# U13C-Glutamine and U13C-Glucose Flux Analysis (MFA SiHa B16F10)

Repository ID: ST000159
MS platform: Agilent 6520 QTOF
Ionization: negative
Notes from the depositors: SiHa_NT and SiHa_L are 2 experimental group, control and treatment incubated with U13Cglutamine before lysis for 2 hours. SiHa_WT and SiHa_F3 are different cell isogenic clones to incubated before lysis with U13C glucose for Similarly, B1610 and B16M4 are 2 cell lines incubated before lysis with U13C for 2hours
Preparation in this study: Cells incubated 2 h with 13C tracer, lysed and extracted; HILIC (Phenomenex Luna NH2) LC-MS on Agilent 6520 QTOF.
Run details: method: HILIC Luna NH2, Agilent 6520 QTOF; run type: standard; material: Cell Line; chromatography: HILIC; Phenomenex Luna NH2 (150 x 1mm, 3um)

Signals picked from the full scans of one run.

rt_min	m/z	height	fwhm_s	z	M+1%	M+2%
2.32	684.603	1.0e3	17	-	-	-
2.32	267.109	9.9e2	11	-	-	-
2.33	350.306	9.6e2	16	-	-	-
2.33	346.284	8.4e2	18	-	-	-
2.33	261.062	8.2e2	17	-	-	-
2.33	364.356	7.4e2	16	-	-	-
2.33	227.203	7.4e2	11	-	-	-
2.35	407.152	1.2e3	5	-	-	-
2.37	334.310	9.8e2	14	-	-	-
2.38	655.430	7.9e2	8	-	-	-
2.40	563.552	1.6e3	17	-	-	-
2.42	396.348	1.7e3	19	-	-	-
2.42	681.521	1.2e3	20	-	-	-
2.42	761.577	1.1e3	8	-	-	-
2.43	623.572	1.5e3	9	-	-	-
2.43	388.814	1.4e3	15	-	-	-
2.43	775.614	1.4e3	18	1	70	36
2.43	553.191	1.3e3	8	-	-	-
2.43	390.813	9.6e2	27	-	-	-
2.43	692.652	9.3e2	9	-	-	-
2.43	371.071	8.8e2	13	-	-	-
2.43	731.586	7.8e2	15	-	-	-
2.45	545.422	1.1e3	17	-	-	-
2.45	404.307	1.1e3	8	-	-	-
2.45	386.819	9.4e2	21	-	-	-
2.45	785.667	8.5e2	13	-	-	-
2.45	709.645	7.3e2	23	-	-	-
2.47	286.100	1.7e3	15	-	-	-
2.47	367.340	1.7e3	21	-	-	-
2.47	419.172	1.2e3	15	1	44	-
2.47	171.137	1.1e3	25	-	-	-
2.48	655.586	1.3e3	18	-	-	-
2.48	587.325	1.2e3	21	-	-	-
2.48	593.362	1.0e3	6	1	40	-
2.48	554.197	9.4e2	12	-	-	-
2.48	477.321	9.2e2	11	-	-	-
2.48	334.146	9.0e2	11	-	-	-
2.48	200.990	8.7e2	9	-	-	-
2.48	269.037	7.5e2	16	-	-	-
2.48	434.135	7.3e2	15	-	-	-
2.48	564.553	7.2e2	19	-	-	-
2.50	234.922	1.7e3	8	-	-	-
2.50	673.252	1.7e3	14	1	65	36
2.50	717.587	1.6e3	13	1	48	-
2.50	314.878	1.4e3	7	-	-	-
2.50	402.317	1.4e3	6	-	-	-
2.50	187.973	1.4e3	9	-	-	-
2.50	543.097	1.3e3	8	-	-	-
2.50	246.939	1.3e3	4	-	-	-
2.50	646.609	1.2e3	10	-	-	-
2.50	419.176	1.1e3	10	-	-	-
2.50	138.936	1.0e3	11	-	-	-
2.50	632.632	9.9e2	14	-	-	-
2.50	316.077	9.8e2	10	-	-	-
2.50	150.008	9.1e2	10	-	-	-
2.50	427.137	8.9e2	8	-	-	-
2.50	588.321	8.0e2	8	-	-	-
2.50	150.991	7.8e2	8	-	-	-
2.50	277.123	7.7e2	10	-	-	-
2.50	332.881	7.7e2	4	-	-	-
2.50	487.396	7.6e2	7	-	-	-
2.52	306.906	1.7e3	4	-	-	-
2.52	553.195	1.6e3	7	-	-	-
2.52	392.847	1.6e3	4	-	-	-
2.52	705.551	1.3e3	18	-	-	-
2.52	214.913	1.0e3	7	-	-	-
2.52	761.568	1.0e3	7	-	-	-
2.52	659.200	9.5e2	10	-	-	-
2.52	115.076	9.1e2	32	-	-	-
2.52	175.161	8.9e2	9	-	-	-
2.52	275.877	8.8e2	4	-	-	-
2.52	198.955	7.9e2	10	-	-	-
2.52	372.950	7.8e2	4	-	-	-
2.52	256.237	7.8e2	12	-	-	-
2.52	239.198	7.6e2	11	-	-	-
2.53	681.532	1.5e3	13	-	-	-
2.53	940.002	1.4e3	17	-	-	-
2.53	512.779	1.3e3	5	-	-	-
2.53	137.936	1.3e3	11	-	-	-
2.53	727.992	1.2e3	17	-	-	-
2.53	176.983	1.2e3	25	-	-	-
2.53	281.249	1.2e3	20	-	-	-
2.53	254.955	1.0e3	11	-	-	-
2.53	653.455	9.1e2	13	-	-	-
2.53	636.213	8.1e2	14	-	-	-
2.53	751.568	7.7e2	12	-	-	-
2.53	213.081	7.4e2	7	-	-	-
2.55	247.048	1.6e3	21	-	-	-
2.55	254.907	1.6e3	9	-	-	-
2.55	176.931	1.3e3	9	-	-	-
2.55	358.881	8.4e2	6	-	-	-
2.55	637.204	7.9e2	6	-	-	-
2.57	236.175	1.2e3	8	-	-	-
2.57	171.139	1.0e3	11	-	-	-
2.57	255.088	8.5e2	22	-	-	-
2.58	393.288	1.4e3	14	-	-	-
2.58	519.110	1.2e3	14	-	-	-
2.58	386.815	1.1e3	6	-	-	-
2.58	708.647	9.9e2	21	-	-	-
2.58	261.059	9.2e2	13	-	-	-
2.58	319.151	8.3e2	6	-	-	-
2.60	388.815	1.2e3	21	-	-	-
2.60	691.973	9.2e2	27	-	-	-
2.60	692.653	7.9e2	6	1	58	-
2.62	635.207	1.6e3	23	-	-	-
2.62	753.555	7.8e2	25	-	-	-
2.63	156.947	1.5e3	121	-	-	-
2.63	369.242	1.1e3	14	-	-	-
2.63	994.929	8.9e2	6	-	-	-
2.63	467.170	8.0e2	9	-	-	-
2.65	61.989	7.7e2	8	-	-	-
2.67	325.035	1.3e3	13	-	-	-
2.67	368.241	8.2e2	13	-	-	-
2.68	325.029	1.3e3	14	-	-	-
2.68	994.938	8.7e2	15	-	-	-
2.68	317.028	8.1e2	4	-	-	-
2.75	199.170	7.6e2	84	-	-	-
2.77	286.913	1.4e3	14	-	-	-
2.78	305.081	9.1e2	18	-	-	-
2.78	233.926	7.2e2	13	-	-	-
2.82	337.895	8.6e2	15	-	-	-
2.83	176.984	9.4e2	10	-	-	-
2.90	266.152	1.2e3	22	-	-	-
2.90	393.286	8.7e2	9	-	-	-
2.92	209.066	9.7e2	33	-	-	-
2.92	288.907	7.6e2	33	-	-	-
2.95	212.073	1.1e3	12	-	-	-
2.95	473.284	7.4e2	14	-	-	-
2.97	285.047	1.2e3	31	-	-	-
2.97	390.310	7.6e2	5	-	-	-
3.00	263.005	1.1e3	21	-	-	-
3.00	336.229	9.1e2	7	-	-	-
3.00	254.958	8.1e2	20	-	-	-
3.02	527.326	1.3e3	14	-	-	-
3.02	409.250	1.1e3	28	-	-	-
3.03	409.245	1.2e3	10	-	-	-
3.05	571.348	1.1e3	14	-	-	-
3.07	435.084	1.3e3	39	-	-	-
3.07	557.336	1.1e3	16	1	34	-
3.07	465.297	1.1e3	15	-	-	-
3.07	601.361	9.1e2	17	-	-	-
3.07	467.151	8.5e2	12	-	-	-
3.07	241.216	8.0e2	24	-	-	-
3.08	377.235	1.3e3	15	-	-	-
3.08	513.308	1.2e3	20	1	41	-
3.10	455.271	1.4e3	16	1	33	-
3.10	441.252	9.8e2	15	-	-	-
3.12	411.241	1.7e3	20	1	34	-
3.12	275.105	1.5e3	16	-	-	-
3.12	253.020	1.1e3	12	-	-	-
3.13	250.143	1.5e3	13	-	-	-
3.13	455.266	1.2e3	12	1	37	-
3.13	397.229	1.1e3	16	-	-	-
3.13	653.303	8.6e2	25	-	-	-
3.13	407.159	8.3e2	28	-	-	-
3.15	174.058	1.1e3	58	-	-	-
3.15	499.292	8.8e2	21	-	-	-
3.17	485.285	8.8e2	16	-	-	-
3.18	369.236	8.4e2	29	-	-	-
3.18	386.815	7.4e2	15	-	-	-
3.18	337.895	7.3e2	16	-	-	-
3.20	350.207	1.2e3	15	-	-	-
3.20	286.104	7.4e2	14	-	-	-
3.22	183.011	1.6e3	10	-	-	-
3.22	283.067	9.6e2	11	-	-	-
3.23	263.005	1.2e3	17	-	-	-
3.23	513.165	9.3e2	15	-	-	-
3.23	234.921	8.5e2	49	-	-	-
3.25	439.113	1.2e3	18	-	-	-
3.25	291.101	8.7e2	14	-	-	-
3.30	325.031	1.3e3	20	-	-	-
3.32	485.133	1.6e3	17	1	38	-
3.32	335.901	8.1e2	39	-	-	-
3.37	176.982	1.5e3	79	-	-	-
3.38	274.052	7.7e2	39	-	-	-
3.42	1041.041	1.2e3	87	-	-	-
3.42	391.022	8.2e2	12	-	-	-
3.42	288.907	7.6e2	9	-	-	-
3.47	393.289	8.1e2	27	-	-	-
3.47	290.060	7.4e2	26	-	-	-
3.48	327.030	7.2e2	6	-	-	-
3.50	261.056	1.0e3	28	-	-	-
3.53	286.102	9.8e2	22	-	-	-
3.55	263.005	1.5e3	13	-	-	-
3.55	325.307	8.4e2	16	-	-	-
3.57	209.068	1.7e3	19	-	-	-
3.57	210.930	1.6e3	57	-	-	-
3.57	254.961	7.9e2	27	-	-	-
3.57	176.929	7.2e2	33	-	-	-
3.58	134.047	1.7e3	25	-	-	-
3.58	215.033	1.2e3	13	-	-	-
3.58	121.030	9.0e2	47	-	-	-
3.58	345.095	8.8e2	24	-	-	-
3.58	327.034	7.5e2	6	-	-	-
3.62	285.047	1.4e3	25	-	-	-
3.62	335.901	8.8e2	43	-	-	-
3.62	291.098	8.8e2	11	-	-	-
3.62	365.261	7.9e2	7	-	-	-
3.63	253.022	1.0e3	8	-	-	-
3.63	233.924	7.7e2	48	-	-	-
3.63	312.906	7.3e2	9	-	-	-
3.65	367.242	1.5e3	59	-	-	-
3.65	380.254	1.3e3	17	-	-	-
3.65	282.253	1.2e3	13	-	-	-
3.67	272.102	1.2e3	15	-	-	-
3.67	332.272	9.3e2	6	-	-	-
3.68	339.325	1.5e3	23	-	-	-
3.68	325.029	1.2e3	12	-	-	-
3.70	286.911	1.6e3	55	-	-	-
3.70	313.043	9.5e2	18	-	-	-
3.70	396.864	8.5e2	29	-	-	-
3.70	318.149	8.1e2	33	-	-	-
3.70	353.343	8.0e2	21	-	-	-
3.70	635.204	7.4e2	6	-	-	-
3.72	407.156	9.5e2	25	-	-	-
3.73	327.030	8.7e2	12	-	-	-
3.75	187.097	8.7e2	14	-	-	-
3.75	365.264	8.7e2	15	-	-	-
3.77	152.035	7.8e2	19	-	-	-
3.78	337.233	8.0e2	10	-	-	-
3.80	253.217	1.3e3	17	-	-	-
3.82	215.032	1.1e3	15	-	-	-
3.82	334.144	7.3e2	34	-	-	-
3.83	635.213	7.8e2	19	-	-	-
3.85	352.221	9.9e2	10	-	-	-
3.85	337.227	8.0e2	7	-	-	-
3.85	356.994	7.6e2	69	-	-	-
3.87	242.220	1.5e3	15	-	-	-
3.90	235.181	1.5e3	62	-	-	-
3.90	313.039	1.2e3	18	-	-	-
3.90	174.059	1.1e3	68	-	-	-
3.90	248.045	1.0e3	20	-	-	-
3.90	338.893	8.2e2	7	-	-	-
3.90	276.102	8.0e2	15	-	-	-
3.92	326.031	1.5e3	128	-	-	-
3.93	186.971	9.1e2	15	-	-	-
3.93	254.907	7.6e2	43	-	-	-
3.95	261.059	9.4e2	14	-	-	-
3.97	130.088	1.1e3	30	-	-	-
3.98	880.022	1.2e3	446	-	-	-
3.98	329.096	7.9e2	17	-	-	-
3.98	466.157	7.3e2	7	-	-	-
4.00	304.050	7.5e2	10	-	-	-
4.03	409.220	1.2e3	9	-	-	-
4.03	269.234	9.7e2	5	-	-	-
4.05	275.106	1.7e3	49	-	-	-
4.05	272.103	1.0e3	30	-	-	-
4.05	233.925	8.0e2	11	-	-	-
4.07	392.019	7.2e2	39	-	-	-
4.08	291.102	7.7e2	19	-	-	-
4.08	635.203	7.3e2	15	-	-	-
4.10	352.854	9.1e2	54	-	-	-
4.10	254.958	7.4e2	9	-	-	-
4.12	292.891	1.5e3	64	-	-	-
4.12	213.185	9.7e2	19	-	-	-
4.12	254.904	7.6e2	33	-	-	-
4.15	248.042	1.0e3	17	-	-	-
4.15	176.929	7.3e2	43	-	-	-
4.17	275.106	1.7e3	28	-	-	-
4.17	177.041	1.3e3	38	-	-	-
4.18	285.046	1.4e3	16	-	-	-
4.18	311.203	1.2e3	13	-	-	-
4.20	465.161	1.7e3	18	-	-	-
4.20	345.096	8.4e2	25	-	-	-
4.20	288.907	7.9e2	25	-	-	-
4.23	395.190	1.1e3	15	-	-	-
4.25	253.019	1.2e3	28	-	-	-
4.25	257.923	7.5e2	8	-	-	-
4.27	444.131	7.3e2	18	-	-	-
4.28	263.006	1.6e3	53	-	-	-
4.28	329.095	8.9e2	8	-	-	-
4.28	381.374	7.5e2	32	-	-	-
4.30	442.135	1.3e3	62	-	-	-
4.30	407.159	8.1e2	23	-	-	-
4.30	241.216	8.1e2	17	-	-	-
4.32	285.045	1.2e3	9	-	-	-
4.32	310.901	8.5e2	93	-	-	-
4.35	390.018	8.2e2	15	-	-	-
4.35	339.033	7.4e2	16	-	-	-
4.37	209.067	1.3e3	11	-	-	-
4.37	313.040	9.2e2	8	-	-	-
4.37	185.153	8.1e2	19	-	-	-
4.38	186.974	1.1e3	30	-	-	-
4.38	286.101	9.1e2	38	-	-	-
4.40	285.185	1.2e3	13	-	-	-
4.40	116.072	7.9e2	39	-	-	-
4.42	272.100	9.7e2	10	-	-	-
4.42	212.077	8.8e2	51	-	-	-
4.42	335.899	7.8e2	6	-	-	-
4.43	293.174	1.5e3	25	-	-	-
4.43	367.243	1.4e3	74	-	-	-
4.43	285.181	9.7e2	8	-	-	-
4.47	292.888	1.2e3	12	-	-	-
4.47	291.104	9.9e2	8	-	-	-
4.47	386.818	7.5e2	48	-	-	-
4.47	234.920	7.3e2	35	-	-	-
4.48	209.066	1.3e3	22	-	-	-
4.50	356.996	7.7e2	21	-	-	-
4.52	272.103	8.4e2	10	-	-	-
4.52	396.864	7.7e2	96	-	-	-
4.53	313.203	8.9e2	6	-	-	-
4.57	389.311	1.3e3	6	-	-	-
4.58	138.019	1.3e3	19	-	-	-
4.58	261.057	1.3e3	73	-	-	-
4.58	241.218	8.4e2	11	-	-	-
4.58	600.240	7.5e2	18	-	-	-
4.58	121.027	7.3e2	10	-	-	-
4.62	177.042	1.4e3	8	-	-	-
4.62	313.183	1.2e3	10	-	-	-
4.65	275.104	1.2e3	10	-	-	-
4.65	266.148	9.0e2	7	-	-	-
4.65	233.923	8.7e2	67	-	-	-
4.67	465.163	1.7e3	19	-	-	-
4.67	335.901	8.7e2	28	-	-	-
4.67	395.389	8.1e2	27	-	-	-
4.67	338.895	7.6e2	21	-	-	-
4.67	356.991	7.5e2	15	-	-	-
4.68	156.948	1.4e3	50	-	-	-
4.68	274.056	8.9e2	7	-	-	-
4.72	353.134	7.7e2	15	-	-	-
4.72	318.149	7.3e2	20	-	-	-
4.73	253.019	1.3e3	90	-	-	-
4.73	291.101	9.1e2	6	-	-	-
4.73	126.952	8.3e2	15	-	-	-
4.75	393.289	7.7e2	63	-	-	-
4.77	212.076	1.0e3	36	-	-	-
4.77	388.814	9.0e2	33	-	-	-
4.77	409.243	7.8e2	26	-	-	-
4.78	284.269	8.0e2	18	-	-	-
4.80	940.000	7.6e2	30	-	-	-
4.80	353.141	7.5e2	14	-	-	-
4.83	286.099	1.0e3	11	-	-	-
4.83	266.148	9.6e2	12	-	-	-
4.83	199.169	9.1e2	65	-	-	-
4.83	277.117	7.4e2	27	-	-	-
4.83	186.975	7.2e2	21	-	-	-
4.87	274.053	9.3e2	76	-	-	-
4.87	186.972	9.2e2	45	-	-	-
4.87	354.855	7.6e2	10	-	-	-
4.88	209.072	1.1e3	8	-	-	-
4.88	635.208	9.1e2	91	-	-	-
4.90	325.030	1.5e3	49	-	-	-
4.92	192.072	9.2e2	5	-	-	-
4.92	318.147	8.3e2	18	-	-	-
4.92	152.038	7.5e2	8	-	-	-
4.93	215.035	8.1e2	37	-	-	-
4.95	235.181	1.6e3	62	-	-	-
4.95	326.031	1.3e3	16	-	-	-
4.95	266.151	1.0e3	20	-	-	-
4.97	272.101	1.1e3	24	-	-	-
5.00	285.046	1.3e3	51	-	-	-
5.00	286.104	7.4e2	7	-	-	-
5.03	290.059	7.6e2	43	-	-	-
5.05	192.069	8.6e2	22	-	-	-
5.05	338.895	8.0e2	32	-	-	-
5.05	312.905	7.8e2	12	-	-	-
5.07	209.072	1.3e3	6	-	-	-
5.07	274.055	9.1e2	8	-	-	-
5.07	272.104	7.2e2	9	-	-	-
5.08	291.102	9.8e2	20	-	-	-
5.08	345.096	7.6e2	7	-	-	-
5.10	335.902	8.7e2	52	-	-	-
5.10	388.812	7.4e2	27	-	-	-
5.13	409.241	8.8e2	15	-	-	-
5.15	261.056	1.2e3	30	-	-	-
5.18	176.928	8.5e2	13	-	-	-
5.20	352.856	8.7e2	44	-	-	-
5.20	233.923	8.5e2	44	-	-	-
5.20	267.147	7.2e2	15	-	-	-
5.26	263.006	1.5e3	93	-	-	-
5.26	272.105	7.7e2	14	-	-	-
5.28	337.898	1.1e3	169	-	-	-
5.28	318.150	8.3e2	10	-	-	-
5.28	254.957	8.3e2	13	-	-	-
5.28	248.047	7.2e2	21	-	-	-
5.30	727.994	7.3e2	27	-	-	-
5.31	334.142	1.1e3	59	-	-	-
5.31	209.069	9.4e2	27	-	-	-
5.35	134.972	9.5e2	43	-	-	-
5.36	345.094	9.3e2	8	-	-	-
5.36	466.164	7.5e2	24	-	-	-
5.38	691.974	9.2e2	25	-	-	-
5.38	266.146	8.9e2	7	-	-	-
5.40	309.069	1.0e3	14	-	-	-
5.41	465.164	1.6e3	11	-	-	-
5.41	266.150	1.1e3	35	-	-	-
5.41	234.924	7.3e2	31	-	-	-
5.43	177.041	1.6e3	90	-	-	-
5.43	241.217	9.4e2	22	-	-	-
5.43	205.160	8.0e2	16	-	-	-
5.43	186.975	7.9e2	7	-	-	-
5.48	289.059	1.7e3	13	-	-	-
5.48	129.092	1.1e3	37	-	-	-
5.55	291.102	9.0e2	40	-	-	-
5.55	61.989	8.8e2	20	-	-	-
5.56	345.098	8.9e2	6	-	-	-
5.58	337.063	1.0e3	7	-	-	-
5.58	286.102	9.1e2	45	-	-	-
5.58	334.146	7.6e2	16	-	-	-
5.60	409.236	9.6e2	19	-	-	-
